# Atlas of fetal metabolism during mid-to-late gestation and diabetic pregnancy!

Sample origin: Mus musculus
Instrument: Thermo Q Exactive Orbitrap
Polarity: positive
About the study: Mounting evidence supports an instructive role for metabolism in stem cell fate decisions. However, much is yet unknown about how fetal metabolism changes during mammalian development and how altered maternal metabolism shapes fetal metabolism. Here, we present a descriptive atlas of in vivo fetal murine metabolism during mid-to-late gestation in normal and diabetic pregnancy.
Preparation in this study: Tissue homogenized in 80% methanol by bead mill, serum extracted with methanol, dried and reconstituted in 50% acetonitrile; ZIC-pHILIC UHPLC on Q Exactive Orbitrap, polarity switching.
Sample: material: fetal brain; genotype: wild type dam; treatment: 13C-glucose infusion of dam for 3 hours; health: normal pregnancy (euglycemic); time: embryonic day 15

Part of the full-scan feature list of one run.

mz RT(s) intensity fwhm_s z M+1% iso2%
247.9818 829 4.7e3 31 - - -
174.0754 829 4.5e3 32 - - -
210.0603 829 4.1e3 32 - - -
274.9579 833 8.0e4 32 - - -
262.8869 833 7.6e4 25 - - -
279.9134 833 4.5e4 25 - - -
284.8687 833 4.2e4 32 - - -
306.8505 833 1.5e4 28 - - -
325.8949 833 1.3e4 25 - - -
360.9043 833 9.4e3 21 - - -
300.8424 833 8.0e3 25 - - -
469.0184 833 7.8e3 21 - - -
366.9088 833 7.6e3 18 - - -
320.9269 833 6.5e3 21 - - -
490.8903 833 5.0e3 18 - - -
147.1679 833 4.3e3 28 - - -
344.9272 837 5.4e3 18 - - -
103.0866 837 5.2e3 78 - - -
138.0657 837 5.1e3 53 - - -
212.0535 840 2.0e4 45 - - -
118.0725 840 7.4e3 49 - - -
240.1697 840 6.8e3 289 - - -
123.0068 840 5.6e3 21 - - -
112.0756 840 4.7e3 106 - - -
213.1113 840 3.8e3 18 - - -
299.2566 844 4.7e3 49 - - -
212.1232 847 1.3e4 25 - - -
621.1909 847 8.2e3 53 - - -
143.0697 847 4.8e3 78 - - -
137.9798 847 4.7e3 35 - - -
274.1748 851 5.9e3 92 - - -
337.8972 854 1.4e5 28 - - -
354.9237 854 1.1e5 25 - - -
342.8526 854 3.9e4 28 - - -
359.8791 854 3.8e4 28 - - -
400.8943 854 1.3e4 21 - - -
386.8161 854 1.1e4 25 - - -
405.8483 854 9.1e3 21 - - -
416.8706 854 5.9e3 18 - - -
156.9900 854 5.6e3 46 - - -
152.0700 854 5.1e3 25 - - -
212.1759 858 4.5e4 53 - - -
364.8344 858 3.3e4 28 - - -
277.0935 858 8.8e3 227 - - -
270.1797 858 7.8e3 247 - - -
118.1200 858 6.7e3 63 - - -
342.2003 858 6.7e3 205 - - -
154.0856 858 5.7e3 234 - - -
236.1114 858 4.8e3 50 - - -
185.0760 858 4.7e3 42 - - -
212.0099 861 3.1e4 28 - - -
382.1981 861 4.8e3 43 - - -
153.0500 861 4.6e3 144 - - -
156.1377 861 4.0e3 32 - - -
87.0555 865 4.4e3 39 - - -
227.1993 865 4.1e3 35 - - -
240.9969 868 4.9e3 57 - - -
318.9372 868 4.1e3 60 - - -
206.1383 872 4.4e3 74 - - -
193.0940 875 6.4e4 275 - - -
621.3160 875 9.0e3 46 - - -
262.1226 875 4.2e3 28 - - -
340.0393 879 4.0e3 53 - - -
169.0464 879 3.9e3 39 - - -
104.0426 883 6.0e3 60 - - -
118.0521 883 5.6e3 43 - - -
118.0817 883 4.7e3 147 - - -
212.0134 886 4.3e4 28 - - -
212.1730 886 1.9e4 21 - - -
202.9171 886 4.5e3 28 - - -
434.8899 890 2.0e4 28 - - -
417.8630 890 8.1e3 25 - - -
439.8455 890 5.8e3 18 - - -
182.1168 890 4.4e3 42 - - -
116.1068 890 3.8e3 28 - - -
209.0680 893 3.6e4 251 - - -
497.8852 893 7.5e3 21 - - -
212.1761 897 4.1e4 24 - - -
291.0671 897 1.5e4 277 - - -
118.1202 897 5.6e3 18 - - -
355.9432 897 5.2e3 71 - - -
140.9966 897 5.1e3 32 - - -
171.1720 897 4.9e3 21 - - -
204.1589 897 4.5e3 32 - - -
187.1322 897 3.7e3 42 - - -
261.1197 900 3.7e4 320 - - -
161.0915 900 4.7e3 81 - - -
244.9320 900 4.6e3 18 - - -
138.0656 900 4.5e3 46 - - -
147.1679 900 3.8e3 39 - - -
118.0904 904 5.4e3 213 - - -
362.8960 904 5.1e3 24 - - -
104.0742 904 4.1e3 73 - - -
197.0081 907 1.2e4 267 - - -
194.0974 907 5.0e3 175 - - -
284.2933 907 4.2e3 42 - - -
212.0615 911 6.3e4 115 1 8 -
212.1308 911 3.6e4 25 - - -
118.0722 911 7.6e3 215 - - -
104.0591 911 7.2e3 223 - - -
195.9733 911 5.2e3 121 - - -
174.1482 911 4.4e3 32 - - -
288.2517 911 4.2e3 84 - - -
262.1230 911 4.0e3 35 - - -
239.9630 914 8.5e3 278 - - -
251.0533 914 5.9e3 226 - - -
170.1281 914 4.4e3 25 - - -
313.9321 914 4.2e3 21 - - -
340.0397 918 3.8e3 21 - - -
536.8598 921 4.7e3 35 - - -
124.0434 921 3.5e3 25 - - -
621.3161 925 6.7e3 28 - - -
205.1175 925 4.6e3 60 - - -
227.1993 925 4.4e3 28 - - -
203.0519 929 7.4e3 261 - - -
335.1558 929 6.1e3 268 - - -
122.9695 929 4.9e3 77 - - -
322.9084 929 4.8e3 25 - - -
312.9986 929 4.5e3 31 - - -
198.0160 929 3.9e3 14 - - -
462.1437 932 4.6e3 59 - - -
331.0005 932 4.2e3 39 - - -
244.9322 932 3.9e3 28 - - -
187.1322 932 3.9e3 35 - - -
199.0136 932 3.8e3 35 - - -
212.1771 936 5.1e4 59 - - -
212.1348 936 1.3e4 31 - - -
124.0408 936 1.0e4 142 - - -
118.1202 936 6.7e3 93 - - -
121.9727 936 5.2e3 154 - - -
141.1017 936 5.1e3 190 - - -
202.9170 936 4.7e3 45 - - -
198.9424 936 4.7e3 31 - - -
124.0035 939 5.4e3 268 - - -
249.1949 939 4.1e3 17 - - -
169.0852 942 6.4e3 326 - - -
342.1682 942 4.8e3 144 - - -
253.9656 942 4.1e3 31 - - -
104.0821 946 6.1e3 142 - - -
709.7883 946 5.3e3 24 - - -
135.0799 946 4.3e3 42 - - -
212.0133 949 4.0e4 34 - - -
212.1173 949 1.3e4 62 - - -
118.0522 949 5.3e3 48 - - -
104.0426 949 4.8e3 45 - - -
259.9615 949 4.4e3 73 - - -
176.9609 949 3.6e3 24 - - -
141.0503 953 4.2e4 332 - - -
157.0279 953 1.1e4 339 - - -
118.0730 953 6.1e3 42 - - -
171.1198 953 5.5e3 240 - - -
710.2177 953 5.2e3 62 - - -
137.9798 953 4.6e3 83 - - -
88.0580 953 4.5e3 48 - - -
159.1010 953 4.3e3 24 - - -
227.1379 953 3.9e3 38 - - -
300.9215 956 1.2e4 188 - - -
240.9967 956 4.3e3 20 - - -
353.2052 956 4.3e3 31 - - -
280.9824 960 9.5e3 277 - - -
252.0477 960 5.6e3 244 - - -
203.9927 960 5.2e3 124 - - -
322.9087 960 4.5e3 27 - - -
318.9371 960 4.2e3 28 - - -
257.9661 963 9.2e3 209 - - -
172.1689 963 5.4e3 154 - - -
541.0406 963 5.1e3 131 - - -
384.2189 963 4.7e3 121 - - -
313.9322 963 4.6e3 24 - - -
178.9022 963 4.3e3 42 - - -
370.9801 966 1.4e4 216 - - -
212.0774 966 1.3e4 167 - - -
452.8786 966 1.1e4 241 - - -
311.9433 966 8.2e3 192 - - -
454.8672 966 8.0e3 254 - - -
294.0238 966 8.0e3 202 - - -
275.9768 966 7.6e3 231 - - -
352.9696 966 7.2e3 188 - - -
352.9355 966 5.7e3 159 - - -
710.0747 966 5.6e3 42 - - -
104.0988 966 5.4e3 90 - - -
355.9436 966 5.3e3 86 - - -
347.9796 966 5.0e3 125 - - -
204.1589 966 4.9e3 142 - - -
91.0541 966 4.0e3 20 - - -
222.1113 966 4.0e3 27 - - -
453.9004 970 8.3e3 174 - - -
280.2619 970 3.8e3 21 - - -
212.1312 973 3.2e4 38 - - -
375.9353 973 2.0e4 268 - - -
437.8966 973 6.5e3 188 - - -
182.1168 973 4.5e3 41 - - -
284.2934 973 4.4e3 55 - - -
249.1951 973 4.1e3 34 - - -
174.0002 976 1.8e4 216 - - -
419.9130 976 6.0e3 124 - - -
187.1069 976 5.4e3 93 - - -
212.1046 980 4.6e4 90 - - -
199.9791 980 7.1e3 220 - - -
103.0866 980 5.1e3 55 - - -
